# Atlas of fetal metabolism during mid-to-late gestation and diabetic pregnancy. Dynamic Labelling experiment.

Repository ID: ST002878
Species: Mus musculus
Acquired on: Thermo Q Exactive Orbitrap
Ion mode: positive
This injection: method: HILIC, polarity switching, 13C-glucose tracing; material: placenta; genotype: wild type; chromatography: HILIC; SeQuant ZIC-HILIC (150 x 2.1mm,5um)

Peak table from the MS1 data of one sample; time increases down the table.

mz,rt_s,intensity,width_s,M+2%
128.958,25,1.4e4,67,-
128.960,28,4.6e3,67,-
103.095,28,2.0e3,47,-
464.881,31,3.1e3,43,-
229.199,34,2.2e3,20,-
285.180,34,2.0e3,17,-
592.800,38,1.6e4,61,-
658.772,38,1.4e4,61,-
676.808,38,5.8e3,64,-
120.055,38,2.8e3,58,-
552.388,38,2.7e3,47,-
457.415,38,2.5e3,37,-
236.080,38,2.2e3,30,-
280.161,38,2.0e3,54,-
175.148,38,1.8e3,44,-
95.061,41,2.4e4,67,-
507.977,41,3.8e3,71,-
541.397,41,2.5e3,34,-
463.951,41,2.5e3,51,-
185.117,41,2.3e3,58,-
656.799,41,2.3e3,17,-
95.086,45,8.3e4,27,-
552.808,45,3.0e4,68,-
402.881,45,1.2e4,74,-
530.826,45,1.1e4,64,-
636.790,45,1.0e4,54,-
614.808,45,9.9e3,57,-
467.985,45,4.5e3,64,-
466.840,45,3.8e3,43,-
393.442,45,3.3e3,34,-
906.771,45,3.1e3,40,-
519.836,45,3.0e3,34,-
261.159,45,2.6e3,61,-
132.065,45,2.6e3,58,-
569.915,45,2.5e3,40,-
251.199,45,2.4e3,30,-
870.697,45,2.0e3,30,-
112.207,45,1.8e3,54,-
424.862,48,1.5e4,68,-
357.988,48,8.7e3,61,-
698.790,48,6.8e3,61,-
764.735,48,6.2e3,61,-
423.959,48,5.8e3,54,-
720.771,48,5.5e3,51,-
435.853,48,4.2e3,47,-
404.433,48,3.7e3,41,-
529.922,48,3.0e3,67,-
488.415,48,2.6e3,34,-
258.936,48,2.5e3,44,-
138.091,48,2.5e3,54,-
420.865,48,2.4e3,40,-
72.045,48,2.4e3,58,-
530.405,48,2.2e3,23,-
359.961,48,1.9e3,40,-
446.424,51,4.5e3,50,-
112.129,51,3.3e3,27,-
110.104,51,2.4e3,61,-
462.818,51,2.3e3,34,-
760.789,51,2.3e3,37,-
402.014,55,4.5e3,61,-
573.949,55,3.9e3,47,-
166.107,55,2.9e3,67,-
124.097,55,2.6e3,44,-
679.913,55,2.3e3,30,-
396.847,58,3.2e3,51,-
447.345,58,2.6e3,44,-
169.097,58,2.3e3,61,-
551.967,58,2.1e3,27,-
130.049,58,1.8e3,31,-
613.941,61,2.4e3,37,-
546.792,61,2.1e3,31,-
128.081,61,1.8e3,30,-
108.045,65,2.0e3,28,-
159.157,68,2.0e3,41,-
144.080,72,2.2e3,21,-
498.786,72,2.2e3,21,-
537.163,72,2.0e3,37,-
376.857,75,4.4e3,34,-
388.195,75,2.8e3,51,-
612.764,75,2.6e3,28,-
266.913,75,2.4e3,41,-
566.802,75,2.3e3,24,-
159.149,75,1.6e3,17,-
564.758,78,2.8e3,21,-
668.725,78,2.1e3,14,-
187.096,78,2.0e3,31,-
314.016,82,4.1e3,27,-
269.990,82,2.7e3,24,-
292.875,85,4.0e4,44,-
226.904,85,1.8e4,44,-
350.833,85,1.2e4,30,-
284.862,85,8.9e3,30,-
456.797,85,7.1e3,24,-
352.830,85,7.0e3,27,-
286.859,85,6.7e3,30,-
292.034,85,6.3e3,37,-
458.794,85,4.4e3,21,-
496.789,85,4.1e3,21,-
602.752,85,3.4e3,17,-
375.954,85,2.3e3,17,-
